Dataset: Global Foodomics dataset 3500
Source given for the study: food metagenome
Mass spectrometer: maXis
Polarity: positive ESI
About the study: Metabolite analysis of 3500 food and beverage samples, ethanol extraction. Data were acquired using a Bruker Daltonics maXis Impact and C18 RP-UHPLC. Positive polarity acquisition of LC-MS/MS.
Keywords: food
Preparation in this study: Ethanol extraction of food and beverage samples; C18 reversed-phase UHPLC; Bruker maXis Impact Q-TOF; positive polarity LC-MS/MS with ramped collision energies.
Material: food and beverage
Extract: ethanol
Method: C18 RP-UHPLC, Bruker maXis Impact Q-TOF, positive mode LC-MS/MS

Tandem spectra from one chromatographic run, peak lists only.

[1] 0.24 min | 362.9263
140.0686 <122>, 148.0032 <96>, 154.0844 <76>, 156.0410 <98>, 160.0350 <115>, 166.0858 <145>, 169.9856 <1000>, 185.9602 <251>
203.0529 <662>, 214.0048 <336>

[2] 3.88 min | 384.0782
199.9915 <41>, 213.0416 <37>, 247.0632 <56>, 265.0753 <96>, 283.0838 <96>, 314.0319 <32>, 332.0429 <72>, 356.0525 <30>
366.0678 <91>, 384.0793 <1000>

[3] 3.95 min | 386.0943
181.1241 <26>, 199.9881 <27>, 250.9384 <24>, 267.0891 <65>, 268.0909 <21>, 285.0993 <51>, 358.0590 <24>, 368.0844 <148>
369.0869 <36>, 386.0948 <1000>

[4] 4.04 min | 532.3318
86.0961 <175>, 147.0742 <172>, 185.1655 <303>, 187.1436 <1000>, 188.1472 <176>, 213.1586 <165>, 215.1389 <790>, 254.1497 <151>
272.1597 <151>, 314.2080 <388>

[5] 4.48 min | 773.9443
337.2527 <201>, 338.2559 <52>, 462.2673 <1000>, 463.2708 <294>, 464.2686 <83>, 480.2779 <276>, 481.2808 <81>, 498.2880 <141>
499.2917 <42>, 516.2984 <43>

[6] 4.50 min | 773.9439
337.2525 <205>, 338.2559 <51>, 462.2673 <1000>, 463.2703 <302>, 464.2682 <84>, 480.2778 <288>, 481.2809 <87>, 498.2880 <147>
499.2917 <43>, 516.2984 <45>

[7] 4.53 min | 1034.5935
337.2524 <101>, 462.2672 <1000>, 463.2706 <308>, 464.2683 <87>, 480.2778 <513>, 481.2810 <164>, 498.2881 <362>, 499.2914 <117>
516.2986 <143>, 1031.5918 <118>

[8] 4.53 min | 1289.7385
462.2671 <1000>, 463.2703 <271>, 480.2774 <801>, 481.2810 <229>, 498.2883 <843>, 499.2915 <232>, 516.2986 <446>, 1031.5919 <753>
1032.5946 <427>, 1033.5944 <219>

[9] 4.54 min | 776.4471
319.2415 <39>, 337.2523 <204>, 338.2558 <54>, 462.2672 <1000>, 463.2704 <293>, 464.2686 <85>, 480.2774 <280>, 481.2807 <79>
498.2881 <139>, 516.2983 <42>

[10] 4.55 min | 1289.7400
462.2674 <1000>, 463.2709 <279>, 480.2777 <813>, 481.2811 <234>, 498.2883 <847>, 499.2914 <230>, 516.2986 <445>, 1031.5918 <760>
1032.5948 <430>, 1033.5941 <229>

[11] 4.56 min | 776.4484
319.2420 <41>, 337.2525 <208>, 338.2560 <53>, 462.2673 <1000>, 463.2707 <295>, 464.2686 <83>, 480.2779 <285>, 481.2806 <85>
498.2884 <143>, 516.2985 <43>

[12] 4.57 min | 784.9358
337.2514 <222>, 413.2667 <93>, 462.2668 <1000>, 463.2697 <276>, 480.2766 <231>, 498.2879 <96>, 502.2589 <132>, 520.2675 <241>
538.2802 <765>, 539.2828 <216>

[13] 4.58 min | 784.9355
337.2508 <246>, 413.2670 <123>, 462.2676 <1000>, 463.2695 <308>, 480.2774 <224>, 498.2879 <137>, 502.2606 <165>, 520.2690 <265>
538.2805 <812>, 539.2834 <230>

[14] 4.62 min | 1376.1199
462.2674 <1000>, 463.2704 <277>, 480.2780 <801>, 481.2804 <241>, 498.2884 <805>, 499.2904 <229>, 516.2986 <462>, 1031.5920 <899>
1032.5951 <536>, 1033.5939 <260>

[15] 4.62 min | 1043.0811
462.2672 <1000>, 463.2699 <324>, 480.2771 <632>, 481.2810 <191>, 498.2880 <441>, 499.2901 <143>, 516.2975 <247>, 538.2808 <807>
539.2834 <214>, 1031.5919 <237>

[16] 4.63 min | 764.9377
319.2411 <39>, 337.2503 <203>, 338.2557 <65>, 462.2670 <1000>, 463.2696 <297>, 464.2683 <103>, 480.2778 <304>, 481.2822 <94>
498.2872 <146>, 516.2977 <40>

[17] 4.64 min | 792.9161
337.2511 <270>, 462.2685 <1000>, 463.2698 <275>, 464.2683 <99>, 480.2786 <252>, 481.2834 <83>, 498.2849 <86>, 500.2142 <229>
518.2260 <79>, 554.2472 <113>

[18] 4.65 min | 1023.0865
337.2522 <90>, 462.2672 <1000>, 463.2702 <279>, 464.2682 <79>, 480.2778 <561>, 481.2804 <169>, 498.2882 <466>, 499.2913 <124>
516.2986 <191>, 1013.5807 <80>

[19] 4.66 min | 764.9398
126.0208 <38>, 319.2417 <42>, 337.2516 <224>, 338.2562 <55>, 462.2666 <1000>, 463.2694 <284>, 464.2692 <83>, 480.2775 <278>
481.2806 <91>, 498.2879 <127>

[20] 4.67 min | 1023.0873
337.2528 <102>, 462.2674 <1000>, 463.2705 <293>, 464.2682 <74>, 480.2776 <608>, 481.2808 <168>, 498.2876 <441>, 499.2916 <143>
516.2993 <203>, 1013.5796 <69>

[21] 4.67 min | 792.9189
337.2521 <295>, 462.2664 <1000>, 463.2694 <290>, 464.2643 <98>, 480.2773 <213>, 498.2861 <77>, 500.2132 <307>, 501.2175 <81>
518.2194 <104>, 554.2454 <127>

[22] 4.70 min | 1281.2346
462.2675 <1000>, 463.2695 <274>, 480.2782 <840>, 481.2809 <220>, 498.2882 <796>, 499.2903 <230>, 516.2986 <424>, 1013.5787 <153>
1031.5914 <409>, 1032.5941 <229>

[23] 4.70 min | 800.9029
337.2507 <244>, 462.2676 <1000>, 463.2706 <361>, 464.2681 <136>, 480.2761 <197>, 516.1871 <404>, 517.1874 <92>, 534.1963 <232>
552.2062 <117>, 570.2175 <146>

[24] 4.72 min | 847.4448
165.1260 <43>, 332.1520 <104>, 337.2518 <217>, 338.2556 <65>, 462.2668 <1000>, 463.2709 <256>, 464.2679 <87>, 480.2762 <236>
481.2801 <82>, 498.2884 <99>

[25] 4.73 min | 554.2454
126.0218 <12>, 337.2513 <13>, 462.2724 <11>, 518.2177 <20>, 536.2350 <105>, 537.2372 <19>, 538.2253 <15>, 554.2448 <1000>

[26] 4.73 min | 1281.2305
462.2677 <1000>, 463.2709 <259>, 480.2775 <801>, 481.2809 <211>, 498.2876 <811>, 499.2926 <212>, 516.2990 <400>, 1013.5818 <170>
1031.5924 <433>, 1032.5939 <218>

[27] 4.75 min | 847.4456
165.1267 <44>, 332.1536 <96>, 337.2512 <215>, 338.2553 <58>, 462.2678 <1000>, 463.2702 <309>, 464.2668 <94>, 480.2778 <259>
481.2823 <77>, 498.2890 <85>

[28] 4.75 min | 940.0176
332.1531 <86>, 337.2525 <128>, 462.2676 <1000>, 463.2692 <283>, 464.2693 <93>, 480.2777 <394>, 481.2805 <136>, 498.2892 <263>
499.2921 <74>, 516.2974 <97>

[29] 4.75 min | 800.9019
337.2526 <242>, 462.2671 <1000>, 463.2705 <426>, 480.2769 <265>, 498.2866 <109>, 516.1852 <277>, 517.1884 <112>, 534.1990 <250>
552.2069 <106>, 570.2175 <114>

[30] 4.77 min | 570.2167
514.1891 <94>, 516.1866 <1000>, 517.1910 <361>, 518.1877 <102>, 534.1962 <488>, 535.2011 <162>, 536.1989 <72>, 552.2101 <262>
553.2112 <104>, 570.2184 <477>

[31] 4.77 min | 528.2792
126.0222 <111>, 148.0030 <193>, 227.1443 <106>, 319.2399 <137>, 337.2520 <329>, 462.2683 <1000>, 474.2451 <247>, 474.7472 <203>
484.2496 <122>, 502.2591 <104>

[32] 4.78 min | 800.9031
337.2524 <182>, 338.2567 <98>, 462.2680 <1000>, 463.2710 <346>, 464.2674 <104>, 480.2779 <216>, 516.1861 <266>, 517.1905 <88>
534.1969 <207>, 570.2158 <121>

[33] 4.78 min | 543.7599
126.0203 <122>, 337.2503 <468>, 338.2548 <121>, 462.2688 <1000>, 463.2694 <276>, 516.1851 <858>, 517.1866 <245>, 518.1898 <119>
534.1968 <467>, 535.1987 <120>

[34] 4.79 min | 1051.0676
337.2524 <149>, 462.2668 <1000>, 463.2704 <279>, 480.2783 <528>, 481.2814 <190>, 498.2882 <406>, 499.2937 <115>, 516.2982 <193>
538.2797 <514>, 539.2831 <151>

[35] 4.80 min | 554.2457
415.3195 <34>, 417.3249 <35>, 471.3111 <50>, 472.3085 <33>, 480.2849 <36>, 518.2242 <31>, 534.1964 <63>, 536.2356 <90>
537.2419 <30>, 554.2458 <1000>

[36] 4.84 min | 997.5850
464.2831 <1000>, 465.2863 <264>, 466.2841 <56>, 482.2933 <178>, 483.2967 <44>, 500.3039 <42>

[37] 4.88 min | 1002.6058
464.2830 <1000>, 465.2863 <319>, 466.2841 <93>, 482.2935 <171>, 483.2964 <57>, 500.3038 <39>, 999.6021 <24>

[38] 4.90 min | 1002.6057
339.2682 <21>, 464.2831 <1000>, 465.2862 <336>, 466.2841 <96>, 482.2933 <168>, 483.2965 <56>, 500.3035 <40>, 999.6013 <24>

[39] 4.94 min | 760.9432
148.0030 <100>, 464.2834 <1000>, 465.2861 <321>, 466.2821 <99>, 482.2959 <60>, 486.2655 <379>, 487.2676 <101>, 504.2751 <249>
522.2853 <436>, 523.2907 <113>

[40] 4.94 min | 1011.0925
464.2831 <1000>, 465.2861 <280>, 466.2859 <79>, 482.2931 <172>, 483.2975 <64>, 486.2643 <83>, 504.2753 <172>, 522.2850 <596>
523.2883 <203>, 524.2896 <59>

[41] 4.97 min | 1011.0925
464.2827 <1000>, 465.2859 <278>, 466.2857 <88>, 482.2924 <203>, 483.2979 <68>, 486.2653 <92>, 500.3062 <55>, 504.2747 <164>
522.2858 <644>, 523.2898 <182>

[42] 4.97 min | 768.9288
126.0205 <48>, 201.1642 <70>, 208.0604 <47>, 339.2708 <47>, 464.2830 <1000>, 465.2882 <359>, 466.2844 <82>, 502.2266 <213>
503.2330 <67>, 520.2378 <49>

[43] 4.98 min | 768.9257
126.0206 <45>, 201.1599 <47>, 208.0641 <43>, 339.2692 <101>, 464.2830 <1000>, 465.2839 <277>, 466.2837 <88>, 502.2306 <205>
503.2342 <61>, 504.2323 <37>

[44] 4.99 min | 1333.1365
464.2827 <1000>, 465.2863 <271>, 466.2842 <85>, 482.2929 <361>, 483.2972 <102>, 500.3042 <138>, 501.3075 <36>, 999.6019 <221>
1000.6045 <131>, 1001.6052 <60>

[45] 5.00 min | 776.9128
208.0619 <61>, 339.2672 <82>, 464.2827 <1000>, 465.2870 <193>, 466.2795 <80>, 516.2097 <59>, 518.2023 <614>, 519.2068 <158>
520.2067 <64>, 536.2095 <134>

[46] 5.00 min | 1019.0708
464.2828 <1000>, 465.2862 <319>, 466.2833 <101>, 482.2929 <165>, 504.2769 <59>, 522.2861 <208>, 523.2904 <68>, 965.5107 <92>
966.5100 <62>, 1001.5228 <53>

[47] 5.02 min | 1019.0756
464.2826 <1000>, 465.2860 <301>, 466.2850 <82>, 482.2943 <163>, 483.2957 <59>, 504.2758 <52>, 522.2847 <207>, 523.2897 <52>
965.5088 <105>, 966.5144 <66>

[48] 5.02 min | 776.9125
184.0709 <48>, 201.1618 <55>, 339.2675 <80>, 464.2824 <1000>, 465.2870 <301>, 466.2826 <74>, 518.2028 <600>, 519.2081 <144>
520.1989 <101>, 536.2107 <101>

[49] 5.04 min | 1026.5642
464.2829 <1000>, 465.2853 <291>, 466.2845 <70>, 482.2942 <181>, 483.2971 <59>, 518.2025 <192>, 519.2036 <52>, 522.2838 <82>
523.2876 <89>, 981.4755 <78>

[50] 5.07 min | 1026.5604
464.2835 <1000>, 465.2879 <281>, 466.2812 <65>, 482.2952 <153>, 483.2960 <65>, 518.2010 <182>, 519.2029 <66>, 522.2867 <127>
523.2917 <69>, 981.4823 <67>

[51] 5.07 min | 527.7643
201.1605 <102>, 255.2092 <79>, 339.2689 <82>, 415.3175 <75>, 464.2804 <351>, 465.2880 <119>, 516.2074 <80>, 518.2027 <1000>
519.2043 <295>, 520.2030 <152>

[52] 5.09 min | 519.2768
126.0217 <128>, 148.0034 <801>, 201.1633 <174>, 215.1788 <132>, 339.2677 <195>, 464.2829 <1000>, 465.2860 <320>, 486.2656 <715>
487.2660 <151>, 502.2309 <340>

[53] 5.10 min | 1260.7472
464.2827 <1000>, 465.2861 <300>, 482.2934 <320>, 483.2970 <102>, 500.3031 <135>, 522.2864 <542>, 523.2876 <160>, 999.6042 <154>
1000.6036 <88>, 1021.5818 <100>

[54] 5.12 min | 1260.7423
464.2831 <1000>, 465.2858 <267>, 466.2828 <85>, 482.2933 <340>, 483.2966 <86>, 500.3032 <143>, 522.2851 <501>, 523.2885 <144>
999.6010 <150>, 1021.5808 <81>

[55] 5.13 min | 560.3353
126.0195 <79>, 177.1253 <48>, 201.1585 <101>, 208.0625 <103>, 215.1816 <78>, 321.2600 <61>, 339.2704 <196>, 464.2828 <1000>
465.2853 <361>, 466.2807 <95>

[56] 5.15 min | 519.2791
126.0225 <193>, 148.0030 <736>, 201.1626 <171>, 339.2693 <241>, 385.3107 <204>, 464.2826 <1000>, 465.2833 <316>, 486.2643 <870>
487.2665 <174>, 502.2272 <356>

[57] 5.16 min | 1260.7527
464.2831 <1000>, 465.2852 <271>, 466.2841 <77>, 482.2934 <365>, 483.2969 <100>, 500.3045 <200>, 522.2856 <182>, 523.2897 <61>
999.6000 <136>, 1000.6039 <88>

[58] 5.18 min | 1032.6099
399.3260 <45>, 417.3357 <66>, 464.2829 <1000>, 465.2862 <287>, 466.2839 <77>, 482.2933 <288>, 483.2970 <80>, 500.3040 <316>
501.3065 <90>, 952.6544 <53>

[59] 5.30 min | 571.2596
323.2736 <10>, 341.2839 <32>, 359.2934 <14>, 475.3407 <15>, 491.3106 <25>, 517.3184 <16>, 535.2485 <22>, 553.2520 <78>
554.2536 <35>, 571.2614 <1000>

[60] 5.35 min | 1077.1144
399.3259 <619>, 417.3370 <1000>, 418.3396 <260>, 457.3287 <292>, 470.3851 <221>, 475.3400 <589>, 479.2839 <368>, 497.2935 <685>
533.3133 <196>, 555.2949 <320>

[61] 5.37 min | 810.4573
399.3252 <1000>, 400.3323 <228>, 417.3364 <804>, 418.3394 <224>, 457.3312 <283>, 475.3395 <919>, 476.3429 <262>, 479.2823 <200>
497.2918 <309>, 555.2958 <195>

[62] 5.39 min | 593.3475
253.1978 <55>, 381.3134 <243>, 399.3249 <1000>, 400.3291 <329>, 414.3187 <68>, 415.3164 <72>, 417.3354 <231>, 418.3400 <82>
479.2827 <167>, 590.2726 <58>

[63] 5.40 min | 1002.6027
399.3264 <492>, 400.3286 <209>, 417.3389 <530>, 418.3377 <135>, 452.2835 <1000>, 453.2901 <169>, 454.2877 <120>, 479.2827 <270>
480.2855 <151>, 497.2913 <368>

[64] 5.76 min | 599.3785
241.1940 <121>, 253.1944 <100>, 351.3044 <387>, 352.3069 <94>, 369.3152 <1000>, 370.3178 <263>, 387.3250 <465>, 388.3277 <104>
527.3368 <103>, 545.3488 <203>

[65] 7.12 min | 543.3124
184.0726 <42>, 367.2811 <1000>, 368.2859 <220>, 369.2896 <28>, 543.3135 <411>

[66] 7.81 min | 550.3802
104.1051 <190>, 152.0552 <97>, 184.0724 <1000>, 185.0752 <82>, 369.3329 <50>, 534.4017 <48>, 550.3852 <90>

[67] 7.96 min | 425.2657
131.0006 <60>, 149.0115 <136>, 167.0172 <50>, 175.0936 <47>, 184.0745 <83>, 184.1006 <101>, 221.1154 <60>, 367.1938 <124>
368.1944 <55>, 425.2663 <1000>

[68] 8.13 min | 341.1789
97.9710 <40>, 189.0409 <41>, 202.0508 <38>, 211.0649 <61>, 223.0629 <43>, 229.0760 <38>, 263.0946 <62>, 341.1786 <1000>

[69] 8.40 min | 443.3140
95.0841 <115>, 184.0701 <62>, 191.1082 <33>, 303.2277 <115>, 443.3131 <1000>

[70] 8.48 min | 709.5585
184.0741 <214>, 185.0777 <26>, 343.1920 <42>, 353.2660 <1000>, 354.2677 <166>, 355.2723 <44>, 363.2741 <30>, 379.2813 <858>
380.2834 <245>, 381.2804 <26>

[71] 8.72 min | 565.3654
184.0745 <127>, 301.1240 <34>, 435.3000 <65>, 547.3547 <38>, 565.3631 <1000>

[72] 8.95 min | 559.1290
184.0729 <85>, 223.0662 <141>, 225.0419 <88>, 287.0063 <83>, 299.0612 <58>, 300.0636 <60>, 301.0566 <155>, 356.0711 <79>
357.0712 <178>, 559.1308 <1000>

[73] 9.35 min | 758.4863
184.0728 <1000>, 185.0763 <61>, 333.2416 <49>, 617.4562 <215>, 618.4607 <111>

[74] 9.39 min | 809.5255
184.0728 <1000>, 185.0757 <49>, 384.2892 <66>, 668.5039 <289>, 669.5078 <158>, 670.5103 <40>

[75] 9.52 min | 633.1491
184.0709 <149>, 223.0616 <68>, 264.2692 <139>, 299.0635 <64>, 355.0682 <75>, 357.0680 <158>, 474.4688 <160>, 475.4652 <76>
492.4745 <197>, 633.1511 <1000>

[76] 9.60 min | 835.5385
184.0730 <1000>, 185.0768 <72>, 384.2896 <121>, 385.2921 <47>, 649.5677 <25>, 651.5335 <83>, 652.5334 <30>, 694.5187 <596>
695.5225 <323>, 696.5244 <76>

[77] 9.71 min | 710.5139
184.0722 <1000>, 185.0769 <58>, 710.5154 <319>

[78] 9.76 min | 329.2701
86.0960 <81>, 93.0701 <44>, 124.9982 <230>, 184.0733 <1000>, 185.0734 <46>, 264.2691 <607>, 265.2676 <141>

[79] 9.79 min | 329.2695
82.0660 <37>, 104.1077 <27>, 124.9997 <215>, 184.0723 <1000>, 185.0748 <36>, 228.2316 <47>, 264.2682 <630>, 265.2726 <107>

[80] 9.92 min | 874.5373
146.9814 <395>, 184.0726 <74>, 669.4898 <107>, 691.4709 <1000>, 692.4735 <513>, 693.4785 <121>, 815.4638 <614>, 816.4672 <333>
817.4697 <78>, 874.5374 <896>

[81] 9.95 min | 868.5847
146.9811 <50>, 184.0729 <1000>, 185.0751 <56>, 196.0737 <39>, 691.4705 <135>, 815.4612 <74>, 868.5864 <119>

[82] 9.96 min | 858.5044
164.0082 <32>, 184.0730 <1000>, 185.0759 <242>, 186.0778 <118>, 717.4868 <63>, 718.4893 <36>, 815.4624 <29>, 854.5615 <78>
855.5625 <56>, 858.5058 <47>

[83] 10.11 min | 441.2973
184.0682 <79>, 315.1546 <192>, 441.3004 <1000>

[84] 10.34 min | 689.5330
184.0725 <100>, 283.1689 <9>, 409.2925 <389>, 410.2958 <80>, 411.2975 <11>, 673.5004 <8>, 687.4935 <9>, 689.5317 <1000>

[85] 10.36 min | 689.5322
184.0737 <273>, 185.0769 <22>, 391.2832 <62>, 392.2852 <20>, 409.2927 <307>, 410.2941 <63>, 547.4751 <17>, 687.4707 <17>
687.5200 <18>, 689.5330 <1000>

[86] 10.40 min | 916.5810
146.9815 <57>, 184.0726 <209>, 399.2903 <46>, 733.5176 <882>, 734.5206 <524>, 735.5189 <144>, 857.5086 <910>, 858.5127 <560>
859.5203 <115>, 916.5844 <1000>

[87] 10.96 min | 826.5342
86.0963 <94>, 146.9821 <325>, 184.0728 <1000>, 185.0752 <72>, 621.4826 <119>, 643.4717 <622>, 644.4702 <271>, 767.4633 <408>
768.4680 <269>, 826.5370 <673>

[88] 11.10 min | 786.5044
120.9652 <264>, 164.0076 <596>, 184.0725 <132>, 623.5031 <322>, 624.5066 <148>, 645.4856 <1000>, 646.4879 <473>, 743.4628 <529>
744.4645 <253>, 786.5056 <781>

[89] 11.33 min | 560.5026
559.4208 <42>, 559.5166 <206>, 560.3881 <32>, 560.5015 <1000>

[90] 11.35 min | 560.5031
559.3903 <28>, 559.5161 <256>, 560.5034 <1000>

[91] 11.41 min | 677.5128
184.0733 <169>, 675.4874 <54>, 677.5140 <1000>

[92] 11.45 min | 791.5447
164.0088 <38>, 184.0725 <125>, 265.2524 <36>, 339.2908 <50>, 354.2812 <52>, 647.4907 <54>, 649.5191 <1000>, 650.5238 <391>
651.5270 <89>, 788.5184 <66>

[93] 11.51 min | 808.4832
120.9651 <155>, 164.0070 <316>, 184.0730 <984>, 649.5171 <216>, 671.5010 <642>, 672.5016 <158>, 769.4785 <358>, 770.4767 <119>
805.5594 <109>, 808.4866 <1000>

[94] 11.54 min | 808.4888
120.9655 <112>, 164.0082 <364>, 184.0723 <896>, 487.2215 <118>, 649.5204 <144>, 671.5015 <661>, 672.5057 <239>, 769.4806 <332>
770.4771 <104>, 808.4880 <1000>

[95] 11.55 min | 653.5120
653.5129 <1000>

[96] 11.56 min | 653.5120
651.4918 <7>, 653.5123 <1000>

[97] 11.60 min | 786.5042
120.9652 <232>, 164.0078 <572>, 623.5061 <250>, 645.4863 <984>, 646.4891 <393>, 649.5205 <1000>, 650.5211 <277>, 743.4626 <585>
744.4654 <248>, 786.5060 <816>

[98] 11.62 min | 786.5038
120.9657 <208>, 164.0073 <568>, 623.5043 <315>, 645.4862 <990>, 646.4915 <427>, 649.5201 <1000>, 650.5218 <341>, 743.4628 <556>
744.4647 <338>, 786.5072 <847>

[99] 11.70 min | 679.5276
184.0721 <37>, 495.2658 <39>, 551.3297 <58>, 552.3312 <33>, 607.3886 <53>, 608.4000 <19>, 609.3876 <18>, 612.5294 <34>
663.4518 <43>, 679.5265 <1000>

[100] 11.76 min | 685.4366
685.4370 <1000>
